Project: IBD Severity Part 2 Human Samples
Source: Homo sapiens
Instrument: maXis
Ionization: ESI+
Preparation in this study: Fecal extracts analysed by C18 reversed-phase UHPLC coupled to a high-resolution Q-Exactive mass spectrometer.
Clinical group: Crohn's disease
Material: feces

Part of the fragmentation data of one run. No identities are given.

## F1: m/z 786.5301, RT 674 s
m_z = [124.0860, 607.3897, 608.3931, 122.0956, 663.4539, 551.3284, 664.4615, 495.2712, 125.0863, 552.3302, 216.9184, 331.1903, 412.0715, 226.9472]
relInt = [999, 459, 330, 327, 327, 140, 123, 102, 93, 73, 65, 63, 61, 57]

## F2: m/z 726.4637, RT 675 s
m_z = [685.4365, 686.4390, 687.4435]
relInt = [999, 493, 105]

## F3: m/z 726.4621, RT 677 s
m_z = [685.4360, 686.4402, 687.4427]
relInt = [999, 493, 119]

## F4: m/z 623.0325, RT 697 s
m_z = [226.9503, 623.0351, 540.0065, 558.0269, 158.9628, 223.0929, 621.2899, 415.9613, 216.9197, 148.9813, 289.9380, 244.0010, 279.1696, 90.9738]
relInt = [999, 963, 773, 312, 266, 238, 236, 186, 183, 178, 169, 164, 162, 159]

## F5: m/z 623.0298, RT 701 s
m_z = [623.0299, 226.9493, 362.9274, 352.9001, 158.9627, 235.1278, 420.8797, 216.9242, 386.9824, 326.8767, 497.9502, 286.8990, 337.1343, 501.0107]
relInt = [999, 958, 241, 230, 217, 215, 210, 181, 181, 173, 163, 160, 158, 155]

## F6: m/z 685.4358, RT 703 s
m_z = [685.4354, 158.9614, 683.3591, 90.9754, 123.0413, 181.0828, 683.6426, 221.1115, 481.0876, 226.9545]
relInt = [999, 45, 38, 38, 30, 29, 27, 23, 23, 22]

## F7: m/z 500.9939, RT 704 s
m_z = [226.9501, 158.9630, 90.9741, 499.2472, 498.2859, 181.0845, 369.1743, 499.3603, 295.1140, 197.0789, 299.1198, 347.1509, 226.9150, 261.1593]
relInt = [999, 399, 182, 81, 77, 58, 57, 53, 52, 48, 48, 48, 46, 46]

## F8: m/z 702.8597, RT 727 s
m_z = [226.9501, 362.9277, 158.9637, 430.9123, 294.9396, 90.9752, 227.9554, 200.9553]
relInt = [999, 251, 154, 117, 87, 38, 34, 27]

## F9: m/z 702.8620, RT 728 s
m_z = [226.9501, 362.9256, 158.9634, 430.9122, 294.9387, 90.9756, 227.9530]
relInt = [999, 254, 176, 129, 74, 38, 37]

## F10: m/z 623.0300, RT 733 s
m_z = [623.0330, 540.0051, 558.0160, 477.9892, 455.9878, 393.9693, 475.9938, 413.9783, 541.0090, 415.9699, 331.9536, 289.9426, 351.9631, 125.9911]
relInt = [999, 750, 282, 258, 147, 107, 105, 102, 90, 76, 69, 65, 53, 46]

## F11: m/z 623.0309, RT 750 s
m_z = [623.0323, 540.0065, 477.9893, 558.0164, 475.9938, 455.9877, 393.9704, 413.9763, 415.9729, 541.0042, 331.9526, 457.9825, 351.9582, 167.9989]
relInt = [999, 798, 282, 256, 155, 137, 128, 118, 115, 109, 76, 41, 38, 34]
